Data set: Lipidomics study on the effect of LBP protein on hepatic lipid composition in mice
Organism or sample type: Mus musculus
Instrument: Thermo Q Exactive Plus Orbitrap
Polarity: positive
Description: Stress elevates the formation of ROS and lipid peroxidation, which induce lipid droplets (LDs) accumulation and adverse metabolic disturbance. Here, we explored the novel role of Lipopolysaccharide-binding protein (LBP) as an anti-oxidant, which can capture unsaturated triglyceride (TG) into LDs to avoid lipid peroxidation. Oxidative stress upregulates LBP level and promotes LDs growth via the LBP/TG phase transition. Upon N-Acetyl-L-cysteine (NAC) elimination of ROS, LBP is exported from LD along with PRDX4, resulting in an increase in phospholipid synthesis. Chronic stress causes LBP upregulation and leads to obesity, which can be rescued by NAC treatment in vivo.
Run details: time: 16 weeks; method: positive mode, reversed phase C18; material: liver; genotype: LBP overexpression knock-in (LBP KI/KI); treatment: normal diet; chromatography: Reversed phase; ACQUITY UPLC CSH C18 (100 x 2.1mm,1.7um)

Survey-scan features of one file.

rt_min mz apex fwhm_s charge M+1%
8.45 911.502 1.5e5 6 - -
8.45 241.217 1.2e5 72 - -
8.45 385.338 8.7e4 17 - -
8.48 890.579 1.9e6 7 1 50
8.48 736.493 1.1e6 7 1 38
8.48 895.535 1.1e6 7 1 61
8.48 810.533 7.0e5 12 - -
8.48 758.475 4.0e5 7 - -
8.48 814.543 2.1e5 10 1 58
8.48 826.464 1.1e5 6 - -
8.48 252.205 1.0e5 24 - -
8.50 854.571 5.7e5 7 1 52
8.50 239.165 9.8e4 22 - -
8.52 786.505 1.1e6 7 1 49
8.52 809.489 1.7e5 6 - -
8.52 876.476 9.6e4 8 - -
8.55 776.526 7.2e5 8 1 51
8.55 816.554 5.6e5 11 - -
8.55 740.562 1.2e5 5 - -
8.55 424.899 1.1e5 18 - -
8.55 413.268 9.1e4 21 - -
8.57 902.820 1.8e6 8 - -
8.57 852.805 1.2e6 6 1 54
8.57 760.492 1.1e6 7 1 54
8.57 824.774 9.7e5 6 - -
8.57 880.836 6.6e5 6 - -
8.57 782.476 4.4e5 6 1 49
8.57 226.953 3.3e5 25 - -
8.57 916.594 2.8e5 7 - -
8.57 897.733 2.7e5 6 - -
8.57 879.745 1.7e5 6 1 56
8.57 882.764 1.6e5 6 - -
8.57 921.551 1.2e5 5 1 93
8.57 857.760 1.1e5 21 1 67
8.57 551.505 9.5e4 6 - -
8.57 316.249 9.0e4 21 - -
8.59 794.513 1.1e6 7 1 46
8.59 835.590 4.3e5 11 1 26
8.59 839.534 2.9e5 5 - -
8.59 397.756 1.5e5 7 - -
